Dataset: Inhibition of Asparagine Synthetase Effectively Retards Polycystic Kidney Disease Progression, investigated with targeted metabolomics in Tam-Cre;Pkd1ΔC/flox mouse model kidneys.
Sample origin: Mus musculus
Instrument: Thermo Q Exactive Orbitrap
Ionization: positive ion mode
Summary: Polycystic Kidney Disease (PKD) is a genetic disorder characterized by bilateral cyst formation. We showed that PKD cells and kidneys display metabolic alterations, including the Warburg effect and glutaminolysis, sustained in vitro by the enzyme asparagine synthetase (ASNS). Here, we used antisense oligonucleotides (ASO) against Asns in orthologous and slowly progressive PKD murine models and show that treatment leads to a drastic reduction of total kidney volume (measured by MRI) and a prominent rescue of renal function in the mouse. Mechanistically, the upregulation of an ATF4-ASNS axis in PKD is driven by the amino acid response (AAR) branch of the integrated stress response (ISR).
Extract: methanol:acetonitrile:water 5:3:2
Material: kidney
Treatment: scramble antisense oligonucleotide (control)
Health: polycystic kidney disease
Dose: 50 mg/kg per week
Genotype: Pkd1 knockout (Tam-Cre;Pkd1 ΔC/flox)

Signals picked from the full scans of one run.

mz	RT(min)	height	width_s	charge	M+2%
639.398	2.41	4.4e5	2	2	-
554.385	2.41	3.3e5	2	1	-
570.712	2.41	3.2e5	2	-	-
585.387	2.41	3.0e5	2	3	-
641.876	2.41	1.8e5	1	2	-
736.484	2.41	1.5e5	1	1	-
505.390	2.41	1.4e5	3	2	-
99.014	2.41	1.3e5	3	-	-
601.715	2.41	1.0e5	2	3	-
557.688	2.41	8.0e4	2	-	-
279.159	2.42	8.4e5	1	1	-
617.384	2.42	3.9e5	1	2	-
149.023	2.42	2.9e5	1	-	-
619.862	2.42	2.4e5	2	2	-
524.361	2.42	1.8e5	2	2	-
593.739	2.42	1.5e5	1	3	-
571.381	2.42	1.3e5	2	-	-
526.839	2.42	1.1e5	1	-	-
581.050	2.42	1.0e5	1	-	-
569.060	2.42	3.2e5	3	3	-
556.036	2.42	2.7e5	3	3	-
502.348	2.42	1.4e5	2	2	-
800.547	2.42	1.2e5	3	2	-
504.826	2.42	1.1e5	1	-	-
595.372	2.43	4.5e5	2	2	-
597.849	2.43	4.1e5	1	2	-
571.046	2.43	2.9e5	2	-	-
554.719	2.43	2.7e5	2	3	-
692.458	2.43	2.5e5	1	1	-
541.361	2.43	2.5e5	3	3	-
539.709	2.43	2.3e5	3	3	-
478.293	2.43	1.6e5	3	-	-
579.063	2.43	1.5e5	1	-	-
564.388	2.43	1.5e5	1	3	-
566.040	2.43	1.3e5	1	-	-
543.013	2.43	1.1e5	2	3	-
258.243	2.43	8.6e4	3	-	-
572.364	2.43	8.0e4	2	3	-
558.023	2.43	6.9e4	2	-	-
573.358	2.43	4.5e5	1	2	-
177.164	2.43	3.2e5	1	-	-
195.174	2.43	2.3e5	1	-	-
482.813	2.43	1.7e5	1	-	-
410.348	2.43	1.6e5	4	-	-
551.365	2.43	1.2e5	1	-	-
81.046	2.43	6.8e4	3	-	-
648.432	2.43	4.4e5	1	1	-
575.836	2.43	4.0e5	1	2	-
480.335	2.43	2.5e5	1	2	-
415.303	2.43	1.6e5	4	-	-
549.713	2.43	1.2e5	1	3	-
90.507	2.43	1.1e5	3	-	-
528.338	2.43	8.0e4	1	3	-
483.376	2.43	6.7e4	4	-	-
801.550	2.43	6.7e4	1	-	-
604.406	2.44	6.2e5	1	1	-
551.345	2.44	4.4e5	1	2	-
371.277	2.44	3.8e5	4	1	-
553.823	2.44	3.4e5	1	2	-
366.321	2.44	3.0e5	4	-	-
525.034	2.44	2.1e5	3	3	-
778.536	2.44	1.6e5	3	2	-
609.361	2.44	1.5e5	1	-	-
756.521	2.44	1.4e5	2	2	-
137.082	2.44	1.1e5	2	-	-
485.854	2.44	1.1e5	2	2	-
328.385	2.44	7.3e4	4	-	-
513.662	2.44	6.7e4	2	-	-
140.082	2.44	1.6e6	5	-	-
97.076	2.44	9.7e5	6	-	-
111.092	2.44	7.5e5	2	-	-
100.063	2.44	3.1e5	2	-	-
531.810	2.44	2.0e5	1	2	-
536.689	2.44	1.6e5	1	3	-
526.686	2.44	1.6e5	2	3	-
535.037	2.44	1.2e5	1	3	-
529.332	2.44	1.2e5	1	2	-
512.010	2.44	1.1e5	2	3	-
103.087	2.44	1.1e5	3	-	-
349.295	2.44	1.0e5	4	-	-
460.799	2.44	8.8e4	1	-	-
84.045	2.44	7.9e4	6	-	-
510.693	2.44	7.9e4	2	-	-
108.056	2.44	6.7e4	6	-	-
758.999	2.44	6.7e4	3	-	-
560.379	2.45	6.9e5	1	1	-
565.335	2.45	2.1e5	1	-	-
327.251	2.45	1.8e5	4	-	-
734.509	2.45	1.5e5	3	2	-
520.362	2.45	1.2e5	1	3	-
522.014	2.45	1.1e5	1	-	-
502.293	2.45	1.1e6	4	1	5
104.107	2.45	1.5e5	1	-	-
749.513	2.45	1.4e5	1	2	-
507.339	2.45	1.4e5	1	3	-
614.448	2.45	8.8e4	1	-	-
736.986	2.45	8.7e4	3	-	-
706.474	2.45	8.3e4	1	-	-
516.353	2.46	7.3e5	1	1	-
521.309	2.46	3.0e5	1	1	-
712.495	2.46	1.3e5	3	2	-
952.578	2.46	1.0e5	1	-	-
505.687	2.46	9.4e4	1	-	-
727.500	2.46	1.4e5	1	2	-
662.448	2.46	1.3e5	1	-	-
570.421	2.46	1.1e5	1	-	-
729.978	2.46	7.6e4	1	2	-
524.275	2.47	1.3e5	4	-	-
690.482	2.47	1.1e5	3	2	-
305.269	2.47	9.4e4	4	-	-
385.256	2.47	7.9e4	2	-	-
472.327	2.47	7.5e5	1	1	-
477.282	2.47	4.9e5	2	1	-
705.487	2.47	1.8e5	1	2	-
908.552	2.47	1.7e5	1	1	-
526.395	2.47	1.4e5	1	-	-
707.965	2.47	1.2e5	1	2	-
380.301	2.47	1.2e5	2	-	-
668.469	2.47	1.1e5	3	2	-
531.350	2.47	9.5e4	1	-	-
618.421	2.47	2.1e5	1	1	-
864.526	2.47	2.0e5	2	1	-
482.369	2.47	1.5e5	1	-	-
322.295	2.47	1.3e5	4	-	-
722.505	2.47	1.3e5	2	1	-
646.455	2.47	1.0e5	2	2	-
299.258	2.47	6.6e4	2	-	-
428.301	2.48	6.1e5	1	1	-
433.256	2.48	5.7e5	1	1	-
683.474	2.48	1.9e5	1	2	-
678.479	2.48	1.9e5	2	1	-
487.324	2.48	1.6e5	1	-	-
685.951	2.48	1.2e5	1	2	-
825.456	2.48	8.4e4	1	-	-
683.435	2.48	7.4e4	1	-	-
586.452	2.48	6.9e4	3	-	-
425.215	2.48	9.3e5	2	1	-
634.453	2.48	3.0e5	2	1	-
315.174	2.48	2.7e5	1	-	-
443.298	2.48	2.5e5	1	-	-
661.461	2.48	2.3e5	1	2	-
574.395	2.48	2.3e5	1	1	-
820.500	2.48	2.2e5	1	1	-
394.316	2.48	2.0e5	1	-	-
438.343	2.48	2.0e5	1	-	-
663.939	2.48	1.5e5	1	2	-
440.385	2.48	1.3e5	2	-	-
624.442	2.48	1.2e5	3	-	-
542.426	2.48	1.1e5	2	-	-
448.290	2.48	8.6e4	2	-	-
639.408	2.48	8.0e4	1	-	-
441.189	2.48	7.0e4	2	-	-
579.351	2.48	6.6e4	1	-	-
399.272	2.49	3.5e5	1	-	-
776.474	2.49	1.8e5	2	1	-
781.429	2.49	7.7e4	1	-	-
648.933	2.49	6.7e4	2	2	-
355.245	2.49	3.0e5	1	-	-
590.426	2.49	2.4e5	2	1	-
389.230	2.49	2.2e5	2	-	-
639.448	2.49	1.9e5	2	2	-
384.274	2.49	1.8e5	2	-	-
641.926	2.49	1.2e5	2	2	-
350.290	2.49	1.1e5	1	-	-
595.382	2.49	8.3e4	2	-	-
732.447	2.50	1.2e5	1	1	-
535.324	2.50	8.8e4	1	-	-
602.429	2.50	8.4e4	5	-	-
626.920	2.50	6.8e4	3	-	-
617.435	2.50	1.8e5	2	2	-
530.369	2.50	1.7e5	2	1	-
551.356	2.50	1.3e5	2	-	-
619.912	2.50	1.2e5	1	2	-
546.400	2.51	2.8e5	2	1	-
597.899	2.51	1.1e5	2	2	-
688.421	2.51	7.5e4	1	-	-
87.092	2.51	1.2e6	4	-	-
128.118	2.51	8.8e5	4	-	-
502.374	2.51	2.5e5	2	1	-
113.107	2.51	2.4e5	1	-	-
637.494	2.51	2.3e5	2	1	-
595.421	2.51	2.2e5	2	2	-
507.329	2.51	1.8e5	2	1	-
486.343	2.51	1.6e5	2	1	-
491.298	2.51	1.3e5	1	-	-
659.476	2.51	1.3e5	2	1	-
463.303	2.52	2.5e5	2	1	-
352.230	2.52	2.3e5	2	1	-
99.014	2.52	8.0e4	2	-	-
190.135	2.52	3.3e5	2	-	-
458.348	2.52	2.6e5	2	1	-
573.408	2.52	2.3e5	2	2	-
419.277	2.52	2.2e5	2	1	-
414.321	2.52	1.8e5	2	1	-
575.886	2.52	1.3e5	1	2	-
580.416	2.52	8.2e4	4	2	-
163.112	2.52	6.8e4	1	-	-
498.400	2.52	1.4e5	1	-	-
442.316	2.52	1.2e5	2	-	-
342.337	2.52	1.2e5	6	-	-
